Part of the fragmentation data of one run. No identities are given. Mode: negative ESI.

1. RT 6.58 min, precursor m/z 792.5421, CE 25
<mz>77.933 102.956 112.985 188.239 215.919 243.197 253.218 254.222 281.250 284.248 303.817 327.236 328.238 363.105 458.102 465.335 732.525</mz>
<ab>136 132 189 104 205 167 1000 360 234 126 136 376 292 145 105 122 309</ab>

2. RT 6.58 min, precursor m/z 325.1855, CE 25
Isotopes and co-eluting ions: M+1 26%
<mz>76.098 108.924 144.904 146.961 174.956 180.006 188.950 189.008 301.954 325.185</mz>
<ab>34 57 46 82 84 34 41 312 68 1000</ab>

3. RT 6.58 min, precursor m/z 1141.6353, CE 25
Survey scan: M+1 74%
<mz>87.008 166.083 214.114 214.136 467.472 581.261 583.764 740.190 776.383 1141.643</mz>
<ab>152 170 208 530 179 167 180 203 174 1000</ab>

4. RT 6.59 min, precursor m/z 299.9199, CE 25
<mz>123.986 183.913 187.942 191.917 217.970 231.934 248.224</mz>
<ab>258 386 1000 254 257 545 288</ab>

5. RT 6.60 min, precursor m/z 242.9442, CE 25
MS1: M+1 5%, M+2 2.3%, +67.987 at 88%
<mz>146.961 174.956</mz>
<ab>269 1000</ab>

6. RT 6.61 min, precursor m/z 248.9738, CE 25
<mz>112.985 180.912 180.924 180.972 248.974</mz>
<ab>1000 93 41 26 737</ab>

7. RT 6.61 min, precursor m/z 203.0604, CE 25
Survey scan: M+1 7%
<mz>114.938 118.966 146.961 156.999 158.997 161.013 175.066 201.045 203.061</mz>
<ab>72 96 23 73 49 1000 21 29 244</ab>

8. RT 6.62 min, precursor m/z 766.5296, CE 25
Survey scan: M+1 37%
<mz>90.058 112.985 243.198 255.233 507.387 706.509</mz>
<ab>163 187 1000 455 158 519</ab>

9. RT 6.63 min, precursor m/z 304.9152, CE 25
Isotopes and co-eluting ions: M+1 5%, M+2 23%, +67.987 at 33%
<mz>146.961 174.956 304.916</mz>
<ab>175 1000 41</ab>

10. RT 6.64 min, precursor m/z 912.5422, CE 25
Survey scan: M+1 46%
<mz>112.984 178.128 214.243 235.904 625.502 825.120 912.538</mz>
<ab>122 103 273 96 101 97 1000</ab>

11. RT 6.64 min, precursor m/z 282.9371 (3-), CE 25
<mz>106.040 146.961 146.982 150.756 152.977 174.957 214.949 217.965 228.750 509.021</mz>
<ab>98 1000 126 110 108 126 198 142 89 99</ab>

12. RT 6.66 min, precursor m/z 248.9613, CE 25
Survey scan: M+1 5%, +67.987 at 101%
<mz>112.985 180.912 180.923 180.973</mz>
<ab>1000 95 34 30</ab>

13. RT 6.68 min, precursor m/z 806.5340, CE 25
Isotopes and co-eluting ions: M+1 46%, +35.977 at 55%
<mz>83.987 106.886 217.964 283.244 299.261 300.020 327.235 396.679 423.841 788.558 806.532</mz>
<ab>264 231 400 397 760 273 1000 276 298 311 623</ab>

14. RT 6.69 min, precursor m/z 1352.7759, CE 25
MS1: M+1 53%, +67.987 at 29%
<mz>87.008 102.024 213.813 247.800 290.091 301.947 1183.747 1345.694 1352.784</mz>
<ab>494 302 1000 284 577 374 336 320 434</ab>

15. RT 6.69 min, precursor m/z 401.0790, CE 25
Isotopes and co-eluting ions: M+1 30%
<mz>112.985 177.151 180.973 248.904 264.937 313.100 331.110 357.090</mz>
<ab>1000 106 286 119 165 179 346 348</ab>

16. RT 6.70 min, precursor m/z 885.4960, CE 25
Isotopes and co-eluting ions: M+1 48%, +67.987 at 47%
<mz>104.953 112.985 152.865 157.849 214.020 228.190 247.029 279.234 283.244 327.235 426.742 514.593 817.500</mz>
<ab>176 347 177 195 622 210 203 1000 221 417 190 187 508</ab>

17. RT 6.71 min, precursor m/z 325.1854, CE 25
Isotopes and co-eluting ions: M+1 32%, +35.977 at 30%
<mz>104.953 126.905 136.957 146.961 162.072 174.956 189.008 315.975 325.184</mz>
<ab>57 55 30 66 37 82 301 34 1000</ab>

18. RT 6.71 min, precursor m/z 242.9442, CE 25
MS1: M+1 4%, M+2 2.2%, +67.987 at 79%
<mz>146.961 174.956</mz>
<ab>257 1000</ab>

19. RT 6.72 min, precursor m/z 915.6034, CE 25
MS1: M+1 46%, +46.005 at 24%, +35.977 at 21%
<mz>277.182 282.084 355.322 389.235 415.991 492.590 607.404 915.596</mz>
<ab>621 282 229 381 330 263 390 1000</ab>

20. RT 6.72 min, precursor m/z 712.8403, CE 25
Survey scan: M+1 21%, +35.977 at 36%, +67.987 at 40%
<mz>77.973 174.956 192.139 214.937 262.285 304.916 372.902 552.246</mz>
<ab>106 192 119 202 108 1000 180 117</ab>

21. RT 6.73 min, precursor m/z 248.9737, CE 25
<mz>112.985 180.912 180.924 180.973 248.974</mz>
<ab>1000 89 35 26 847</ab>

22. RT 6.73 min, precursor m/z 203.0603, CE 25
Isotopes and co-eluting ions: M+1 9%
<mz>114.938 118.966 156.999 158.997 160.893 161.013 184.950 203.060</mz>
<ab>68 100 59 49 21 1000 26 238</ab>

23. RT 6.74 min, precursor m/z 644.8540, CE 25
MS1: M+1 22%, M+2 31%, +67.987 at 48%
<mz>174.957 175.056 213.833 213.852 304.915 372.904</mz>
<ab>192 79 95 168 1000 126</ab>

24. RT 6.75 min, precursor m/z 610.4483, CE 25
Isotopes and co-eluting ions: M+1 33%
<mz>182.886 199.058 211.001 217.975 406.867 550.425</mz>
<ab>61 56 59 97 140 1000</ab>

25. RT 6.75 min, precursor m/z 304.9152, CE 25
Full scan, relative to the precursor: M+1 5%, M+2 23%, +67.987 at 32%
<mz>146.961 174.956 304.915</mz>
<ab>169 1000 35</ab>

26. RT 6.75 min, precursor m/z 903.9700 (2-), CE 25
<mz>79.634 81.382 87.008 280.183 290.088 903.965 1130.257 1708.950</mz>
<ab>184 167 416 171 752 1000 219 216</ab>

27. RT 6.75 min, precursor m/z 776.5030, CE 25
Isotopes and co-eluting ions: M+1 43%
<mz>112.984 253.218 255.234 709.275 776.502</mz>
<ab>143 117 190 73 1000</ab>

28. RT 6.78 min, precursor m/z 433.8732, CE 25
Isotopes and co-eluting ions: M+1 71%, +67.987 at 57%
<mz>88.620 103.480 125.270 146.961 148.283 174.956 199.508 289.950</mz>
<ab>334 338 263 409 298 1000 268 321</ab>

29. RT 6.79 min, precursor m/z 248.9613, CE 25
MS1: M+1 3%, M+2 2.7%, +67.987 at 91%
<mz>112.985 180.912 180.923 180.973</mz>
<ab>1000 84 44 29</ab>

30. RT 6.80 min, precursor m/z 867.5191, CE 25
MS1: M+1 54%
<mz>327.234 329.251 546.866 604.578 731.184 867.515</mz>
<ab>469 740 286 270 297 1000</ab>

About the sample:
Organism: Homo sapiens
Mass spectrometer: ABI Sciex 6600 TripleTOF
Study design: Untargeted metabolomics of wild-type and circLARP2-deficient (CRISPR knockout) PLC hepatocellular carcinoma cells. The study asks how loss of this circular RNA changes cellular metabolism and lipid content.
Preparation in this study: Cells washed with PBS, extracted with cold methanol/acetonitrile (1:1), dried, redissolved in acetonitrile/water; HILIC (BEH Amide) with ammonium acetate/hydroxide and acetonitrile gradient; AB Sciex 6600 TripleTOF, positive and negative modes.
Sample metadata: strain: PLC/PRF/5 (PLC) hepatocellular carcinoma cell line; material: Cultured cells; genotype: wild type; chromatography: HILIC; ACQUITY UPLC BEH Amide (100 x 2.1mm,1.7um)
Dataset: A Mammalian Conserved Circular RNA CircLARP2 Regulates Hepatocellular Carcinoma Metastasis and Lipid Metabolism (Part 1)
